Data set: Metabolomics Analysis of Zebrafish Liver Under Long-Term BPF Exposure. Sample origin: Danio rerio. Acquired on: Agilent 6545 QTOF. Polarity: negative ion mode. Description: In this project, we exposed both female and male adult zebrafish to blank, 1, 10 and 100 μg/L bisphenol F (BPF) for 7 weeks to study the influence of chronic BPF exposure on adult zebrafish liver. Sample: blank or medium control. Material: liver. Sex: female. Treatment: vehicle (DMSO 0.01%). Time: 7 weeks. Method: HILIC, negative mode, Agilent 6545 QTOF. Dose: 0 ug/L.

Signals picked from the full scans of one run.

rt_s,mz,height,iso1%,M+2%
209,410.1,4.9e2,-,-
210,97.0,5.7e2,-,-
211,157.1,5.1e2,-,-
213,177.0,2.1e3,-,-
213,145.0,1.5e3,-,-
213,351.0,7.5e2,-,-
213,127.0,7.1e2,-,-
214,115.1,5.3e2,-,-
214,250.1,5.2e2,-,-
216,73.0,7.4e2,-,-
216,169.0,7.1e2,-,-
217,194.9,1.4e3,-,-
217,160.1,1.0e3,-,-
217,157.1,4.6e2,-,-
218,369.1,7.4e2,-,-
220,154.1,8.3e2,-,-
225,152.0,1.3e4,4,5
225,216.1,8.3e2,-,-
227,129.0,2.2e3,-,-
227,344.0,9.4e2,-,-
227,111.0,7.4e2,-,-
228,97.0,6.1e2,-,-
228,408.1,5.8e2,-,-
228,190.0,5.2e2,-,-
228,326.0,5.0e2,-,-
228,85.0,4.6e2,-,-
229,227.0,1.8e3,-,-
230,173.0,2.0e3,-,-
230,99.0,1.8e3,-,-
230,229.0,6.7e2,-,-
231,113.0,8.8e2,-,-
231,85.0,6.1e2,-,-
231,365.0,5.1e2,-,-
231,347.0,4.9e2,-,-
231,373.0,4.8e2,-,-
232,89.0,5.5e2,-,-
233,356.1,6.5e2,-,-
233,71.0,5.0e2,-,-
234,461.1,5.3e2,-,-
235,338.0,9.6e2,-,-
236,87.0,5.2e2,-,-
237,166.1,2.7e3,-,-
237,164.1,2.5e3,-,-
237,149.0,1.7e3,-,-
237,269.1,8.8e2,-,-
242,169.1,1.5e3,-,-
243,116.1,5.1e3,8,-
243,97.0,5.9e2,-,-
244,178.1,1.4e4,6,-
245,162.1,1.6e3,-,-
245,134.1,4.6e2,-,-
247,384.2,7.3e2,-,-
249,130.1,5.2e3,8,-
250,267.1,7.5e3,12,-
250,158.1,1.1e3,-,-
250,202.1,8.3e2,-,-
251,135.0,5.4e3,6,-
251,160.1,1.2e3,-,-
251,144.1,6.4e2,-,-
251,264.1,6.2e2,-,-
251,204.1,5.0e2,-,-
257,126.0,6.0e2,-,-
259,320.1,2.8e3,16,-
261,126.0,7.6e2,-,-
261,537.7,6.3e2,-,-
262,130.1,2.8e3,-,-
262,304.1,4.8e2,-,-
265,317.0,1.2e3,-,-
267,336.9,8.5e2,-,-
270,299.0,3.3e3,16,-
270,376.9,7.1e2,-,-
271,182.1,5.3e2,-,-
273,308.1,4.5e2,-,-
274,91.0,2.0e3,-,-
274,236.1,1.3e3,-,-
274,150.0,6.4e2,-,-
275,125.0,5.7e4,2,3
275,128.0,6.2e3,8,-
275,80.0,1.0e3,-,-
275,302.0,9.8e2,-,-
275,301.0,4.8e2,-,-
276,196.1,1.3e3,-,-
276,315.0,1.2e3,-,-
276,322.1,7.9e2,-,-
277,144.0,1.1e3,-,-
277,203.0,4.5e2,-,-
278,189.0,1.6e4,6,-
278,146.0,4.5e3,-,-
278,148.0,1.1e3,-,-
278,138.0,1.1e3,-,-
279,179.1,2.3e3,-,-
279,151.0,2.2e3,-,-
279,203.1,1.0e3,-,-
279,115.1,4.7e2,-,-
280,187.1,1.1e3,-,-
280,159.1,8.1e2,-,-
280,162.1,4.6e2,-,-
281,215.1,4.7e2,-,-
283,202.1,4.0e3,10,-
286,80.9,1.0e4,-,-
286,330.9,1.0e3,-,-
286,332.9,9.5e2,-,-
286,142.9,9.0e2,-,-
286,306.7,5.0e2,-,-
287,78.9,8.7e3,-,-
287,252.9,5.3e3,10,-
287,254.9,4.9e3,11,7
287,270.9,2.7e3,-,-
287,140.9,9.4e2,-,-
287,304.7,5.2e2,-,-
287,169.8,4.6e2,-,-
288,272.9,2.7e3,-,-
291,146.1,6.3e2,-,-
291,366.1,2.2e3,15,-
292,153.0,1.1e3,-,-
292,336.9,1.0e3,-,-
292,155.0,5.4e2,-,-
292,327.0,5.0e2,-,-
293,173.0,4.6e3,12,9
293,154.9,8.4e2,-,-
293,236.1,6.1e2,-,-
293,410.0,5.3e2,-,-
294,290.0,8.1e2,-,-
295,116.1,3.3e3,-,-
295,209.0,5.4e2,-,-
295,350.1,4.9e2,-,-
295,293.2,4.6e2,-,-
296,105.0,4.5e2,-,-
298,114.1,1.8e3,-,-
299,171.1,2.1e3,-,-
299,173.1,5.5e2,-,-
301,282.1,1.1e3,-,-
301,246.1,7.1e2,-,-
301,318.1,5.3e2,-,-
301,212.0,5.1e2,-,-
302,97.0,1.3e4,-,-
302,227.0,5.6e3,7,-
302,99.0,4.3e3,-,-
302,197.8,3.3e3,-,-
302,195.8,2.9e3,-,-
302,132.9,7.6e2,-,-
302,312.9,4.6e2,-,-
303,210.9,3.6e3,23,-
303,199.8,1.8e3,-,-
303,131.0,7.7e2,-,-
303,134.9,7.7e2,-,-
303,134.9,6.7e2,-,-
303,330.9,5.4e2,-,-
303,132.0,5.4e2,-,-
304,215.0,1.7e3,-,-
304,229.0,1.7e3,-,-
304,212.0,1.4e3,-,-
304,138.0,1.1e3,-,-
304,257.8,1.1e3,-,-
304,286.9,1.0e3,-,-
305,208.9,8.5e3,10,-
305,255.8,1.2e3,-,-
305,89.0,4.8e2,-,-
305,174.8,4.5e2,-,-
306,217.0,6.5e2,-,-
306,346.9,6.2e2,-,-
306,113.0,4.5e2,-,-
307,149.0,1.1e3,-,-
307,123.9,7.1e2,-,-
307,348.9,5.2e2,-,-
308,170.8,1.1e3,-,-
308,288.9,5.1e2,-,-
309,125.9,5.4e2,-,-
311,135.0,6.0e3,7,-
311,309.0,6.8e2,-,-
315,336.9,9.6e2,-,-
315,184.1,5.1e2,-,-
316,310.1,2.2e3,16,-
316,220.1,6.8e2,-,-
318,88.0,6.1e2,-,-
318,339.9,5.6e2,-,-
319,305.0,7.8e2,-,-
319,97.0,6.5e2,-,-
320,131.0,7.0e2,-,-
321,173.0,3.5e3,-,-
321,212.1,6.2e2,-,-
322,354.0,1.3e3,-,-
323,180.1,1.6e3,17,-
323,310.9,4.9e2,-,-
324,194.9,1.5e3,-,-
324,237.1,4.8e2,-,-
325,337.9,1.4e3,-,-
325,140.1,5.1e2,-,-
326,173.0,6.7e3,9,8
326,165.0,2.5e3,-,-
326,232.9,1.0e3,-,-
326,111.0,4.4e2,-,-
328,280.1,2.5e3,14,-
328,154.9,1.1e3,-,-
329,127.1,1.3e3,-,-
329,301.0,7.0e2,-,-
330,317.0,4.7e2,-,-
331,135.0,1.4e4,5,-
331,366.1,1.9e3,-,-
331,102.1,1.7e3,-,-
331,309.0,9.6e2,-,-
331,239.0,7.9e2,-,-
331,335.0,6.2e2,-,-
331,327.1,5.1e2,-,-
335,189.0,6.3e2,-,-
335,185.0,4.9e2,-,-
335,214.1,4.7e2,-,-
336,167.0,1.6e4,6,-
336,335.0,2.7e3,15,-
336,154.0,1.1e3,-,-
336,361.0,1.1e3,-,-
336,347.1,7.7e2,-,-
336,283.2,7.1e2,-,-
337,367.1,1.2e3,-,-
337,217.0,6.8e2,-,-
337,215.1,5.6e2,-,-
338,113.0,1.6e3,-,-
338,85.0,4.5e2,-,-
339,101.0,1.3e3,-,-
339,385.0,9.2e2,-,-
340,391.1,6.4e3,14,-
340,390.1,1.4e3,-,-
340,487.1,1.2e3,-,-
340,402.0,4.9e2,-,-
341,403.0,2.2e3,19,-
341,171.0,2.1e3,-,-
342,415.1,1.2e4,15,-
342,104.0,7.5e3,-,-
342,414.1,2.5e3,-,-
342,407.1,1.3e3,-,-
342,307.0,8.5e2,-,-
342,185.0,5.5e2,-,-
343,203.1,3.6e5,5,1
343,99.0,3.0e3,-,-
343,85.0,4.8e2,-,-
345,383.1,4.0e3,14,-
345,87.0,4.8e2,-,-
346,395.1,3.4e3,18,-
349,85.0,4.9e2,-,-
350,116.9,9.0e2,-,-
351,245.0,9.0e3,7,-
351,89.0,8.5e3,-,-
352,173.0,1.7e3,-,-
352,784.1,7.4e2,-,-
353,227.0,1.2e3,-,-
354,215.0,3.1e3,-,-
354,283.0,9.4e2,-,-
354,85.0,5.9e2,-,-
354,225.1,5.5e2,-,-
354,349.2,4.6e2,-,-
355,179.1,2.1e4,6,-
355,89.0,1.2e4,4,-
355,359.1,6.1e3,11,-
355,71.0,3.2e3,-,-
355,367.1,2.9e3,14,-
355,361.0,2.2e3,20,-
355,143.0,1.8e3,-,-
355,217.0,1.0e3,-,-
355,149.0,6.7e2,-,-
355,360.0,5.8e2,-,-
356,119.0,5.5e3,7,-
356,161.0,3.1e3,-,-
356,113.0,3.0e3,-,-
356,101.0,2.8e3,-,-
356,191.0,2.5e3,-,-
356,547.2,1.5e3,-,-
356,366.1,8.0e2,-,-
356,131.0,7.8e2,-,-
357,195.1,4.5e3,8,-
357,129.0,1.5e3,-,-
357,209.0,9.8e2,-,-
358,85.0,5.7e2,-,-
359,310.1,2.5e3,-,-
360,298.1,1.5e4,8,-
360,165.0,1.9e3,-,-
360,173.0,1.5e3,-,-
360,101.0,1.3e3,-,-
361,118.1,2.2e4,4,-
362,310.1,1.9e3,-,-
362,292.1,8.7e2,-,-
362,74.0,6.1e2,-,-
362,261.1,5.8e2,-,-
362,392.2,4.9e2,-,-
363,130.1,1.4e4,4,-
363,292.0,1.0e3,-,-
363,243.1,5.9e2,-,-
363,160.1,5.6e2,-,-
364,88.0,2.1e4,4,-
364,174.0,1.7e3,-,-
364,128.0,8.1e2,-,-
365,87.0,1.6e3,-,-
365,304.1,7.3e2,-,-
367,175.0,1.2e5,4,1
367,115.0,1.7e3,-,-
368,351.1,5.0e3,14,-
369,124.0,2.1e5,-,-
369,300.0,7.5e3,7,-
370,318.1,2.5e3,-,-
370,171.0,2.2e3,-,-
371,359.0,1.6e3,-,-
371,358.0,4.5e2,-,-
372,381.1,8.3e2,-,-
373,124.0,3.3e5,2,3
373,249.0,2.0e4,5,7
373,80.0,6.7e3,-,-
373,499.1,1.4e3,-,-
373,168.0,7.9e2,-,-
374,624.1,5.6e2,-,-
375,320.1,8.0e2,-,-
375,749.1,5.1e2,-,-
378,874.1,5.1e2,-,-
381,403.6,1.3e3,-,-
381,808.1,1.2e3,28,-
383,298.0,3.5e3,13,-
383,196.0,5.0e2,-,-
384,279.1,9.3e2,-,-
386,270.1,1.2e3,-,-
386,83.0,5.2e2,-,-
386,263.1,4.5e2,-,-
388,154.1,6.8e3,7,-
388,128.0,4.4e2,-,-
389,145.1,4.4e4,4,-
389,291.1,1.7e3,-,-
389,127.1,1.3e3,-,-
389,313.1,8.5e2,-,-
390,195.1,3.6e3,-,-
390,319.0,2.2e3,-,-
393,277.1,4.4e2,-,-
394,205.0,1.1e3,-,-
394,114.0,4.6e2,-,-
395,131.0,1.0e4,6,-
395,147.0,1.6e3,-,-
395,113.0,8.7e2,-,-
395,487.2,7.0e2,-,-
395,209.0,6.7e2,-,-
396,305.0,1.6e3,28,-
396,337.1,1.5e3,-,-
397,473.2,1.4e3,-,-
397,129.0,1.0e3,-,-
398,194.9,8.7e2,-,-
398,179.1,7.0e2,-,-
399,173.0,5.0e3,10,-
399,341.1,9.6e2,-,-
399,154.9,8.2e2,-,-
399,116.9,5.6e2,-,-
400,91.0,1.6e3,-,-
400,664.1,1.1e3,29,-
400,232.9,6.7e2,-,-
401,104.0,6.9e3,-,-
401,161.0,3.3e3,-,-
401,278.0,1.7e3,-,-
401,286.1,1.2e3,-,-
401,446.2,1.0e3,-,-
401,209.0,9.5e2,-,-
402,191.0,2.2e3,-,-
403,182.0,6.9e2,-,-
404,255.2,1.3e3,-,-
405,175.0,1.3e3,-,-
405,424.0,9.3e2,-,-
405,324.1,7.1e2,-,-
405,173.0,5.7e2,-,-
406,346.1,1.5e4,10,-
406,688.2,6.7e2,-,-
407,189.0,9.8e2,-,-
407,266.9,9.7e2,-,-
407,453.1,6.2e2,-,-
408,653.1,1.2e3,-,-
408,188.1,5.2e2,-,-
409,111.0,3.8e3,-,-
409,418.1,1.3e3,-,-
410,79.0,2.2e3,-,-
410,91.0,1.6e3,-,-
410,272.1,5.2e2,-,-
411,306.1,1.0e5,7,3
411,613.2,1.5e3,23,-
411,152.5,5.0e2,-,-
412,488.2,1.2e3,-,-
412,258.0,4.8e2,-,-
414,540.1,1.8e3,-,-
414,214.0,1.5e3,-,-
415,662.1,6.3e3,21,-
415,128.0,9.4e2,-,-
415,969.2,5.2e2,-,-
416,146.0,4.4e4,4,1
416,102.1,2.1e3,-,-
416,293.1,8.3e2,-,-
418,281.0,5.9e2,-,-
419,174.0,1.1e4,7,-
419,225.1,1.0e3,-,-
419,320.0,7.5e2,-,-
421,173.0,7.3e2,-,-
421,194.9,6.2e2,-,-
422,91.0,1.6e3,-,-
423,265.1,1.1e3,-,-
424,132.0,7.2e4,3,1
424,88.0,2.7e3,-,-
426,179.1,1.4e3,-,-
426,115.0,7.6e2,-,-
427,123.0,1.6e3,-,-
427,124.0,5.8e2,-,-
